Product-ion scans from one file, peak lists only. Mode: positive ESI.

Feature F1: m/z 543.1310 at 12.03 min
|m/z|RelativeIntensity|
|---|---|
|363.0495|13|
|381.2142|100|

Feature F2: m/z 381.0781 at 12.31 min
|m/z|RelativeIntensity|
|---|---|
|200.9896|100|
|219.0589|70|
|290.3105|23|
|291.2607|8|
|363.2631|8|

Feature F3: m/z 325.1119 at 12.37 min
|m/z|RelativeIntensity|
|---|---|
|127.0002|5|
|144.9424|8|
|162.9137|13|
|253.1646|7|
|258.8682|18|
|268.2298|7|
|271.0614|26|
|288.2339|13|
|288.8687|100|
|306.9358|8|

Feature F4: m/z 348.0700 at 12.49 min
|m/z|RelativeIntensity|
|---|---|
|118.9849|7|
|135.9223|100|

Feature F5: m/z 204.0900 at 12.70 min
|m/z|RelativeIntensity|
|---|---|
|95.9382|21|
|113.8935|68|
|125.9259|52|
|126.9832|9|
|137.9209|24|
|143.9048|48|
|145.0145|19|
|155.9747|24|
|167.9182|100|
|185.9917|71|

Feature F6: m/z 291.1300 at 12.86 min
|m/z|RelativeIntensity|
|---|---|
|157.0132|3|
|158.0969|3|
|175.0688|100|
|193.0444|3|
|231.0750|3|
|256.1052|2|
|273.0991|4|
|274.0425|2|

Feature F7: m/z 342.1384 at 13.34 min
|m/z|RelativeIntensity|
|---|---|
|117.9065|100|
|324.0110|3|

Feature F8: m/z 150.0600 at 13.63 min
|m/z|RelativeIntensity|
|---|---|
|103.9297|34|
|132.9436|100|

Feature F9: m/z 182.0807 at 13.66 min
|m/z|RelativeIntensity|
|---|---|
|135.9840|24|
|164.9538|100|

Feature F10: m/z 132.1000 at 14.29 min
|m/z|RelativeIntensity|
|---|---|
|85.9327|100|

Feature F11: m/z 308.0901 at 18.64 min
|m/z|RelativeIntensity|
|---|---|
|143.8940|3|
|161.9936|23|
|178.9580|100|
|233.0989|14|
|290.0666|5|

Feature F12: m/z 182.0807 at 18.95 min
|m/z|RelativeIntensity|
|---|---|
|136.0199|24|
|164.9673|100|

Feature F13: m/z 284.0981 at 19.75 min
|m/z|RelativeIntensity|
|---|---|
|151.9347|100|

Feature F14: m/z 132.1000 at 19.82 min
|m/z|RelativeIntensity|
|---|---|
|85.9027|100|

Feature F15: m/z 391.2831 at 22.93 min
|m/z|RelativeIntensity|
|---|---|
|149.0200|100|
|150.0254|60|
|166.9514|14|
|168.0662|13|
|259.1685|4|
|278.9460|21|
|279.9458|31|
|302.1968|7|
|374.1573|6|
|378.1453|5|

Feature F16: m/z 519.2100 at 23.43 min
|m/z|RelativeIntensity|
|---|---|
|176.8972|23|
|280.9962|17|
|296.2357|11|
|315.3278|23|
|326.1981|37|
|459.2072|13|
|473.0494|16|
|475.0148|13|
|501.1928|100|
|502.8839|25|

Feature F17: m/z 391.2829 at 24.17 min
|m/z|RelativeIntensity|
|---|---|
|149.0198|100|
|149.9262|59|
|166.9245|26|
|167.9010|9|
|260.0865|13|
|269.9427|7|
|279.0259|10|
|280.0798|31|
|346.1077|14|
|374.0626|15|

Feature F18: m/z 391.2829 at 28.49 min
|m/z|RelativeIntensity|
|---|---|
|149.0256|100|
|149.9856|62|
|166.9791|33|
|168.0049|22|
|260.7610|16|
|261.9764|16|
|278.8452|18|
|279.9766|29|
|374.1811|8|
|385.9634|9|

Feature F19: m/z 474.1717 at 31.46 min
|m/z|RelativeIntensity|
|---|---|
|327.1595|100|
|345.1356|23|
|456.2334|19|

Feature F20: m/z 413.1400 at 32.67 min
|m/z|RelativeIntensity|
|---|---|
|268.2030|3|
|281.1055|100|

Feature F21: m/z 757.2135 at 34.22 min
|m/z|RelativeIntensity|
|---|---|
|475.1505|3|
|529.1984|5|
|577.1926|18|
|578.3173|4|
|595.1850|100|
|596.2100|18|

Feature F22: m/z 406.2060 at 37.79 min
|m/z|RelativeIntensity|
|---|---|
|209.1396|4|
|227.0180|100|
|388.0564|8|
|388.8806|21|

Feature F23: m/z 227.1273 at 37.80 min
|m/z|RelativeIntensity|
|---|---|
|84.9604|9|
|145.0760|2|
|167.1109|6|
|191.0548|44|
|209.1033|100|

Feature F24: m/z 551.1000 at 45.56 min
|m/z|RelativeIntensity|
|---|---|
|303.0963|100|
|533.2618|4|

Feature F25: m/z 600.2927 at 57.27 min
|m/z|RelativeIntensity|
|---|---|
|368.3335|5|
|453.2745|100|

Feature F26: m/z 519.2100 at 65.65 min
|m/z|RelativeIntensity|
|---|---|
|229.2500|16|
|243.0844|19|
|306.9073|27|
|313.3615|23|
|375.3706|16|
|393.2222|18|
|424.4293|24|
|458.5442|33|
|501.1978|100|
|502.6103|27|

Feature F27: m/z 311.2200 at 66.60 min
|m/z|RelativeIntensity|
|---|---|
|275.1880|12|
|283.1728|3|
|293.2075|100|

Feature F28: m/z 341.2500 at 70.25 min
|m/z|RelativeIntensity|
|---|---|
|109.1000|3|
|146.9991|3|
|156.8982|2|
|187.1017|2|
|217.2295|3|
|247.1563|5|
|283.0699|4|
|299.9510|3|
|305.2018|3|
|323.2462|100|

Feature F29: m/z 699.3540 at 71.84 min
|m/z|RelativeIntensity|
|---|---|
|347.2565|3|
|365.1113|5|
|537.3966|100|
|538.4531|19|
|617.6730|3|

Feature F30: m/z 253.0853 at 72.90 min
|m/z|RelativeIntensity|
|---|---|
|129.0306|17|
|130.0182|16|
|150.9470|100|
|151.9166|98|
|168.0252|8|
|180.1545|10|
|206.0785|12|
|226.0819|19|
|236.1447|15|
|239.1677|29|

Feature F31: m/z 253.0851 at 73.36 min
|m/z|RelativeIntensity|
|---|---|
|128.9306|12|
|150.9677|100|
|179.1522|3|
|197.1747|4|
|225.0990|10|
|238.1346|8|
|239.1622|3|
|251.2399|4|

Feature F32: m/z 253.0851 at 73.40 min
|m/z|RelativeIntensity|
|---|---|
|128.9931|10|
|150.9297|100|
|152.0482|7|
|166.9708|3|
|185.1671|6|
|197.0244|6|
|225.0429|7|
|235.0687|4|
|238.1307|19|
|239.2153|5|

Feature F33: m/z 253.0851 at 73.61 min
|m/z|RelativeIntensity|
|---|---|
|102.9137|4|
|128.9075|12|
|150.9403|100|
|152.0592|6|
|169.1545|3|
|185.1278|7|
|197.1444|6|
|225.1928|14|
|238.1307|15|
|238.9883|3|

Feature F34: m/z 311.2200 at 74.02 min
|m/z|RelativeIntensity|
|---|---|
|142.9828|2|
|195.1393|2|
|211.0804|3|
|237.2587|2|
|251.2033|5|
|253.1786|7|
|275.2238|11|
|283.2585|7|
|293.2119|100|

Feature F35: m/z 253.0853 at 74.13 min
|m/z|RelativeIntensity|
|---|---|
|128.9458|13|
|151.0267|100|
|151.9801|71|
|198.0794|10|
|206.0219|11|
|218.0807|9|
|225.1805|9|
|225.9194|9|
|236.0961|23|
|239.0155|33|

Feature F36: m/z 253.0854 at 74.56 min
|m/z|RelativeIntensity|
|---|---|
|130.1025|8|
|150.9221|56|
|151.9246|50|
|198.0223|4|
|206.0444|9|
|218.2254|4|
|225.9962|7|
|236.1646|15|
|239.1534|12|
|253.0822|100|

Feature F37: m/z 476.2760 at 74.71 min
|m/z|RelativeIntensity|
|---|---|
|335.2988|100|
|458.2209|5|

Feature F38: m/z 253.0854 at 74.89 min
|m/z|RelativeIntensity|
|---|---|
|129.0157|7|
|139.1100|3|
|150.9893|100|
|185.0793|4|
|197.0382|9|
|199.0739|3|
|209.8470|3|
|225.1419|13|
|235.1494|13|
|238.0704|8|

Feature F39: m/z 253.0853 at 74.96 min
|m/z|RelativeIntensity|
|---|---|
|103.0987|3|
|129.0166|15|
|150.8990|100|
|178.9864|6|
|183.1358|5|
|197.2489|4|
|210.9747|4|
|225.1241|6|
|235.1376|10|
|238.1081|27|

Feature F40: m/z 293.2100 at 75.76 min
|m/z|RelativeIntensity|
|---|---|
|137.1312|2|
|159.0176|2|
|168.9899|2|
|172.9953|4|
|177.2098|4|
|187.2227|5|
|205.0775|4|
|235.1267|13|
|257.1394|10|
|275.2003|100|

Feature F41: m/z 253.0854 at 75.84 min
|m/z|RelativeIntensity|
|---|---|
|128.8941|7|
|151.0304|100|
|167.1315|5|
|197.0602|9|
|217.0439|9|
|225.1247|9|
|235.0610|31|
|238.0924|14|
|239.1163|6|
|243.7743|4|

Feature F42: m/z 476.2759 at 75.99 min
|m/z|RelativeIntensity|
|---|---|
|261.2991|4|
|335.2777|63|
|415.1973|10|
|458.2114|100|

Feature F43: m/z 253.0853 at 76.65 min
|m/z|RelativeIntensity|
|---|---|
|128.8489|6|
|150.9298|100|
|152.0544|7|
|167.1192|7|
|179.1915|5|
|184.9925|5|
|217.0950|9|
|225.1088|17|
|235.1279|34|
|238.1376|19|

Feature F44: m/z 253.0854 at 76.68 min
|m/z|RelativeIntensity|
|---|---|
|128.8998|7|
|150.9956|100|
|195.0715|8|
|197.1425|11|
|211.1180|5|
|217.2501|5|
|225.1017|16|
|235.1215|22|
|238.1135|24|
|253.0872|90|

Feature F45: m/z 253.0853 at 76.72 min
|m/z|RelativeIntensity|
|---|---|
|129.0546|7|
|135.0986|5|
|150.9270|100|
|179.1190|4|
|197.0885|5|
|217.0705|8|
|225.1436|17|
|235.1898|27|
|238.0802|15|
|253.0866|69|

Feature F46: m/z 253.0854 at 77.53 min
|m/z|RelativeIntensity|
|---|---|
|128.9586|6|
|134.9763|5|
|150.9473|100|
|151.9657|6|
|185.0026|4|
|197.0566|6|
|217.2259|7|
|225.2245|12|
|235.1748|40|
|238.0418|5|

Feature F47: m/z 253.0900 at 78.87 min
|m/z|RelativeIntensity|
|---|---|
|128.9577|12|
|150.9184|100|
|152.0399|10|
|197.1134|12|
|211.1991|7|
|217.2589|21|
|225.1866|25|
|235.1592|61|
|238.1714|16|
|253.0915|83|

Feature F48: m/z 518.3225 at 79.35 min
|m/z|RelativeIntensity|
|---|---|
|184.0115|100|
|500.3751|64|

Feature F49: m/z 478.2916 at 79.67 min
|m/z|RelativeIntensity|
|---|---|
|337.2677|100|
|460.2452|4|

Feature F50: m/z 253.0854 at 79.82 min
|m/z|RelativeIntensity|
|---|---|
|122.9628|7|
|128.9509|8|
|150.9950|100|
|179.0426|7|
|197.0436|21|
|207.1729|9|
|217.2031|20|
|225.1921|18|
|235.2213|38|
|238.1675|19|

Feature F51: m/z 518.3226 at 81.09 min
|m/z|RelativeIntensity|
|---|---|
|183.9878|31|
|500.3680|100|

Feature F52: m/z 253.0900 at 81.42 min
|m/z|RelativeIntensity|
|---|---|
|128.9919|13|
|150.9687|100|
|195.1156|8|
|197.1090|10|
|211.1679|11|
|217.1109|14|
|225.0503|12|
|235.1834|76|
|238.0802|17|
|253.0914|94|

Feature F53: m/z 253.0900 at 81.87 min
|m/z|RelativeIntensity|
|---|---|
|129.0532|9|
|141.1180|8|
|151.0244|92|
|179.0738|10|
|197.0138|8|
|217.1346|18|
|225.2168|22|
|235.1577|51|
|238.1643|8|
|253.0909|100|

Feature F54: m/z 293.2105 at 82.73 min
|m/z|RelativeIntensity|
|---|---|
|257.2583|6|
|275.2048|100|

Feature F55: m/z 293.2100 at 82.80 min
|m/z|RelativeIntensity|
|---|---|
|151.1049|2|
|251.1989|2|
|257.1396|7|
|275.1965|100|

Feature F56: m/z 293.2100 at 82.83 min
|m/z|RelativeIntensity|
|---|---|
|151.1442|2|
|251.1275|2|
|257.2755|6|
|275.1954|100|

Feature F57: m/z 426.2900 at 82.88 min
|m/z|RelativeIntensity|
|---|---|
|239.0096|14|
|265.2436|12|
|327.1118|11|
|331.1695|11|
|357.7912|21|
|374.9872|10|
|381.3979|19|
|391.3389|24|
|408.2788|100|
|417.3479|14|

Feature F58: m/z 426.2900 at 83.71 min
|m/z|RelativeIntensity|
|---|---|
|174.9509|16|
|209.1116|15|
|311.7236|20|
|316.1646|13|
|328.2706|20|
|382.6667|17|
|391.0930|15|
|394.8827|19|
|408.2838|100|
|411.1577|35|

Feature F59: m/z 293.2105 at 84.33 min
|m/z|RelativeIntensity|
|---|---|
|199.1246|2|
|219.1454|5|
|235.1854|16|
|239.1545|5|
|257.2054|11|
|275.1971|100|

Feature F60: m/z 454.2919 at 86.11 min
|m/z|RelativeIntensity|
|---|---|
|313.3068|58|
|393.1370|4|
|436.2494|100|

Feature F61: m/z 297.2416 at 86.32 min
|m/z|RelativeIntensity|
|---|---|
|139.1098|3|
|183.0109|3|
|196.9690|5|
|211.0797|3|
|233.2006|3|
|237.2767|5|
|239.2058|14|
|251.1010|3|
|261.1839|4|
|279.2373|100|

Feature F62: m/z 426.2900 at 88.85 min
|m/z|RelativeIntensity|
|---|---|
|195.9701|9|
|225.1780|10|
|242.8745|18|
|339.1997|9|
|390.7008|29|
|398.7257|10|
|408.2643|100|
|409.3374|43|
|412.1483|26|
|416.8346|10|

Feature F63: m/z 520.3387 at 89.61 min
|m/z|RelativeIntensity|
|---|---|
|183.9575|36|
|502.5211|100|

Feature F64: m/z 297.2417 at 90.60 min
|m/z|RelativeIntensity|
|---|---|
|123.0239|3|
|139.0404|3|
|197.1050|6|
|203.1972|3|
|221.2521|6|
|237.2595|8|
|239.1008|17|
|255.1672|3|
|261.2001|3|
|279.2283|100|

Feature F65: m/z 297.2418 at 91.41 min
|m/z|RelativeIntensity|
|---|---|
|123.0402|4|
|138.9952|6|
|152.9810|3|
|197.0075|6|
|203.2151|3|
|221.1212|7|
|237.1759|9|
|239.1938|17|
|261.3065|3|
|279.2279|100|

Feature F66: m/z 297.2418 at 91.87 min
|m/z|RelativeIntensity|
|---|---|
|108.9299|4|
|138.9990|6|
|197.1250|9|
|221.1567|10|
|237.2684|9|
|239.2085|10|
|243.1773|4|
|255.3134|4|
|261.2329|3|
|279.2238|100|

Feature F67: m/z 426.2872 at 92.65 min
|m/z|RelativeIntensity|
|---|---|
|135.0415|11|
|191.1202|12|
|328.3167|24|
|339.3412|22|
|369.3240|15|
|377.3791|27|
|385.3595|14|
|407.3906|25|
|408.2647|100|
|409.1236|22|

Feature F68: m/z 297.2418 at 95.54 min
|m/z|RelativeIntensity|
|---|---|
|96.9790|2|
|138.9797|8|
|197.1533|5|
|221.2410|3|
|239.1768|9|
|243.2849|2|
|261.1020|4|
|279.2227|100|

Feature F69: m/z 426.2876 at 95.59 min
|m/z|RelativeIntensity|
|---|---|
|144.9737|9|
|281.0755|10|
|328.1548|13|
|337.3690|13|
|341.1757|9|
|357.9413|12|
|380.3238|26|
|381.3503|13|
|407.4439|19|
|408.2660|100|

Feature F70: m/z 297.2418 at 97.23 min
|m/z|RelativeIntensity|
|---|---|
|96.9272|3|
|139.0054|17|
|183.0889|3|
|197.0552|14|
|221.2020|4|
|237.1147|4|
|239.2258|21|
|261.1534|2|
|279.2362|100|

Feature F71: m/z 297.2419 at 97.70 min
|m/z|RelativeIntensity|
|---|---|
|109.0473|2|
|122.9864|2|
|139.0429|19|
|197.1276|10|
|203.1748|2|
|211.1227|3|
|221.1199|5|
|239.2348|26|
|255.1693|2|
|279.2230|100|

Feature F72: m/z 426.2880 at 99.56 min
|m/z|RelativeIntensity|
|---|---|
|133.1173|13|
|145.9047|12|
|216.2287|14|
|280.3339|32|
|313.2847|17|
|315.0277|17|
|322.8350|15|
|396.2621|16|
|407.2561|39|
|408.2737|100|

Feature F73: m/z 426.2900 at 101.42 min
|m/z|RelativeIntensity|
|---|---|
|261.0805|12|
|303.0551|10|
|309.1448|10|
|329.2817|11|
|332.0760|14|
|339.1698|14|
|355.3464|11|
|381.0013|10|
|408.2700|100|
|409.1743|24|

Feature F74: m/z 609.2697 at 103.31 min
|m/z|RelativeIntensity|
|---|---|
|515.4513|4|
|531.3047|26|
|549.1992|5|
|559.3544|10|
|563.3617|3|
|577.4646|6|
|591.3246|100|
|592.3401|5|

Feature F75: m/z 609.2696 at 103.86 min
|m/z|RelativeIntensity|
|---|---|
|355.1395|3|
|531.3901|8|
|532.3844|10|
|559.4755|3|
|560.4316|3|
|591.3400|85|
|592.3552|100|

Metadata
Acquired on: LTQ-FT
